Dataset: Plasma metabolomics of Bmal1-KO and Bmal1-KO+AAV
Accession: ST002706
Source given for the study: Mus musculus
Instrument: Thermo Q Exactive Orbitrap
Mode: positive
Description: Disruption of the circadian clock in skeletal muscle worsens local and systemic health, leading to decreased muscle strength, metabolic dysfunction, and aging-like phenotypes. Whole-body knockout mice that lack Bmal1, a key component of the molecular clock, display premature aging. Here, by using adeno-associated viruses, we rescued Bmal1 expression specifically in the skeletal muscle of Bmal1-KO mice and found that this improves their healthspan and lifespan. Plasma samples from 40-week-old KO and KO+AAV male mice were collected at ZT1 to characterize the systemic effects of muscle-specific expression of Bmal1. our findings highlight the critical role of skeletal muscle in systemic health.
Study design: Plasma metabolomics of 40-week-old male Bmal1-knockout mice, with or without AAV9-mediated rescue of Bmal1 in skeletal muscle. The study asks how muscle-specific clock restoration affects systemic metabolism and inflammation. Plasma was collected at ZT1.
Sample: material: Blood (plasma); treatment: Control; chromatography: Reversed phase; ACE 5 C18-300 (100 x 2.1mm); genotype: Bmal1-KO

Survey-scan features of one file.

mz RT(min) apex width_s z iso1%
138.055 8.86 2.6e5 3 1 8
81.521 8.87 4.2e5 8 - -
167.055 8.88 1.4e5 5 - -
250.146 8.89 2.0e5 3 1 12
149.045 8.89 1.4e5 5 - -
134.060 8.92 9.7e5 2 1 10
290.141 8.93 1.1e5 2 - -
258.148 8.96 2.0e5 3 1 18
166.086 8.98 7.3e5 2 1 9
162.091 8.98 5.3e5 2 1 11
120.081 8.98 5.0e5 2 1 9
190.086 8.98 2.4e5 2 1 13
230.078 8.98 1.6e5 2 1 12
89.060 8.98 1.9e5 5 - -
107.070 8.99 4.5e5 4 1 4
208.190 8.99 3.7e5 3 1 11
180.159 8.99 1.7e5 3 - -
110.522 8.99 1.1e5 104 - -
146.060 9.00 2.8e5 3 1 10
245.128 9.00 2.5e5 3 1 17
165.091 9.00 1.4e5 4 - -
279.076 9.02 1.5e5 2 - -
452.736 9.02 8.1e5 3 2 57
81.521 9.02 4.5e5 6 - -
197.117 9.03 1.4e5 3 1 14
233.091 9.06 9.8e5 3 1 15
130.065 9.06 2.1e5 3 - -
461.933 9.08 1.4e5 3 3 81
218.138 9.08 1.3e5 3 - -
224.037 9.08 4.3e5 2 1 11
246.019 9.08 2.2e5 2 1 12
238.107 9.09 5.9e5 3 1 13
162.054 9.09 3.1e5 3 1 12
186.148 9.09 1.2e5 3 - -
262.164 9.12 2.0e5 3 1 12
239.088 9.13 4.9e5 3 1 12
217.106 9.13 7.7e5 4 1 12
234.133 9.14 1.3e5 3 - -
165.054 9.14 8.6e5 2 1 10
147.044 9.14 3.5e5 3 1 9
